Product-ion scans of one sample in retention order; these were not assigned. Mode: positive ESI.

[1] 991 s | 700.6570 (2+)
50.773	7
53.701	7
57.400	7
58.309	7
60.336	8
91.991	12
95.354	8
138.074	11
171.014	16
178.272	9
303.885	10
311.293	25
346.155	10
700.656	100

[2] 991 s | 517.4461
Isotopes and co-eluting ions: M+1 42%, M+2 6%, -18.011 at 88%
60.911	78
190.808	83
202.064	82
356.399	92
410.926	100

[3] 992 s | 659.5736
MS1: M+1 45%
85.892	37
278.059	42
291.229	100
301.021	41
316.342	45
407.935	50
590.591	52
659.580	92

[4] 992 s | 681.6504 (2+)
89.806	7
91.998	7
100.112	46
126.480	7
162.322	6
253.271	7
266.275	64
267.278	31
271.936	8
284.286	10
298.249	8
322.552	8
326.445	7
327.338	7
364.356	25
381.383	100
393.368	6
645.628	60

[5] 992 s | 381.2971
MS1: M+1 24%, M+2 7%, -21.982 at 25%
51.028	37
64.059	38
91.999	49
109.101	49
381.294	100

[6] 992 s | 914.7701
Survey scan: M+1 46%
67.011	27
89.115	34
95.086	40
418.744	38
569.562	57
856.290	41
914.760	100

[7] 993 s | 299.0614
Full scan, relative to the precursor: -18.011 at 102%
62.982	6
73.047	8
82.944	5
91.057	10
95.085	5
102.956	6
135.004	7
214.053	5
227.039	8
234.277	5
268.995	14
272.820	7
283.048	55
284.030	6
285.027	100
299.060	27

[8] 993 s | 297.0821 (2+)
73.047	2
91.057	3
225.043	2
266.998	3
281.050	11
283.030	18
299.061	100

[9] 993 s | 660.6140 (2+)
50.316	3
56.437	3
66.843	3
78.896	3
110.624	3
153.002	18
155.019	22
168.109	4
171.014	100
199.420	4
237.615	4
252.268	7
264.268	83
282.279	10
292.300	4
391.304	34
487.986	4
643.586	20

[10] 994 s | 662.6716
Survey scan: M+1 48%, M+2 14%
69.070	3
144.184	3
171.014	7
172.014	4
173.011	7
179.173	3
253.271	9
265.272	8
266.275	100
284.285	12
294.211	5
334.853	3
343.808	3
373.156	3
393.307	3
405.927	4
417.058	4
485.349	4

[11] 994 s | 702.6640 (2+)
105.069	36
106.608	8
117.070	19
118.073	9
131.085	22
132.089	8
139.489	7
145.101	12
202.500	8
351.597	8
355.296	8
368.304	13
384.324	65
385.328	100
401.351	31
402.355	45
666.601	17
702.666	75

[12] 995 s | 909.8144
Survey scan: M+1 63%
71.085	34
93.070	37
95.085	48
119.085	45
139.099	36
163.800	36
215.802	36
295.328	33
393.161	34
438.324	38
439.485	43
487.317	37
564.543	100

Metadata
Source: Homo sapiens
MS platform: Thermo Q Exactive Orbitrap
Run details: genotype: wild type; strain: A549; time: 24 hours; material: lung cancer cells; treatment: 13C3 serine tracer; method: reversed phase C18, positive mode
Data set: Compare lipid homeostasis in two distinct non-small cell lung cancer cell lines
